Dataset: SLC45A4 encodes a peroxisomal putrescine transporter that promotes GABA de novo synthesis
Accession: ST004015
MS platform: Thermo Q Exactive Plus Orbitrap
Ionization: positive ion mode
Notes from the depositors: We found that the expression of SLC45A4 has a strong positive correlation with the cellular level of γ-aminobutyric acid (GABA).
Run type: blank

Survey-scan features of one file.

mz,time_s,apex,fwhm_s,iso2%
253.175,325,1.1e5,8,-
373.175,325,9.2e4,9,-
182.077,325,8.0e4,24,-
209.149,325,3.6e4,7,-
421.225,325,3.4e4,4,-
226.165,325,3.1e4,5,-
302.243,326,1.2e5,7,-
328.977,327,4.4e4,54,-
239.148,327,1.1e5,44,-
313.000,327,4.9e4,51,-
151.123,328,3.0e4,8,-
174.185,328,3.8e4,7,-
388.253,328,4.4e4,16,-
165.091,328,3.6e4,5,-
248.170,328,3.2e4,3,-
95.061,328,3.2e4,2,-
432.280,329,3.7e4,10,-
280.979,329,3.4e4,8,-
163.968,329,3.1e4,5,-
213.970,329,3.2e4,15,-
313.018,329,3.9e4,25,-
300.201,330,9.3e4,39,-
344.227,330,6.9e4,14,-
301.949,330,3.3e4,3,-
80.050,330,3.2e4,7,-
116.082,331,6.3e4,5,-
309.024,331,7.3e4,20,-
124.097,331,3.3e4,2,-
171.101,331,3.0e4,4,-
206.138,332,3.7e4,5,-
178.123,332,8.3e4,121,-
239.106,332,4.9e4,9,-
273.189,332,3.7e4,15,-
179.995,332,3.5e4,4,-
223.096,332,3.1e4,7,-
124.087,333,1.6e5,78,-
103.087,333,4.6e4,98,-
144.102,333,3.7e4,7,-
302.196,333,3.2e4,3,-
98.060,333,3.2e4,5,-
228.971,333,3.1e4,7,-
222.112,333,3.2e4,11,-
367.237,333,3.0e4,3,-
90.092,334,1.8e5,106,-
217.106,334,9.3e4,8,-
159.149,334,3.5e4,3,-
151.035,334,3.5e4,17,-
293.046,334,1.1e5,24,-
196.126,334,8.9e4,78,-
157.050,334,3.8e4,7,-
278.131,334,3.5e4,11,-
160.170,335,3.7e4,16,-
279.101,335,3.0e4,4,-
248.169,335,3.1e4,8,-
83.050,335,3.2e4,11,-
82.998,336,7.8e4,70,-
246.075,336,5.2e4,71,-
167.106,336,3.2e4,3,-
126.103,336,4.0e4,32,-
133.134,336,3.4e4,10,-
206.138,336,3.3e4,5,-
240.986,337,9.4e4,14,-
384.010,337,5.7e4,59,-
164.067,337,4.1e4,30,-
365.018,337,4.0e4,8,-
237.944,337,3.9e4,14,-
165.965,337,3.5e4,9,-
266.955,337,3.4e4,3,-
312.022,337,3.4e4,15,-
267.048,337,1.2e5,43,-
266.035,337,8.9e4,11,-
195.044,337,7.2e4,99,-
266.052,337,6.6e4,17,-
382.997,337,5.5e4,7,-
138.027,337,4.7e4,24,-
207.993,337,4.2e4,12,-
75.056,337,4.0e4,13,-
208.169,337,3.9e4,4,-
118.065,337,3.8e4,4,-
301.007,337,3.6e4,6,-
115.076,337,3.3e4,3,-
141.066,337,3.1e4,3,-
166.048,337,1.2e5,13,-
283.015,337,9.4e4,14,-
144.032,337,6.7e4,67,-
143.036,337,6.0e4,73,-
180.951,337,4.0e4,21,-
114.103,337,3.6e4,10,-
159.149,337,3.2e4,3,-
179.067,338,5.7e4,14,-
168.045,338,4.2e4,6,-
183.101,338,3.6e4,12,-
341.012,338,6.4e4,9,-
284.046,338,5.4e4,14,-
228.971,338,4.5e4,11,-
523.971,338,4.4e4,26,-
181.105,338,3.8e4,16,-
182.992,338,3.8e4,3,-
179.128,338,2.9e4,4,-
299.040,338,8.4e4,7,-
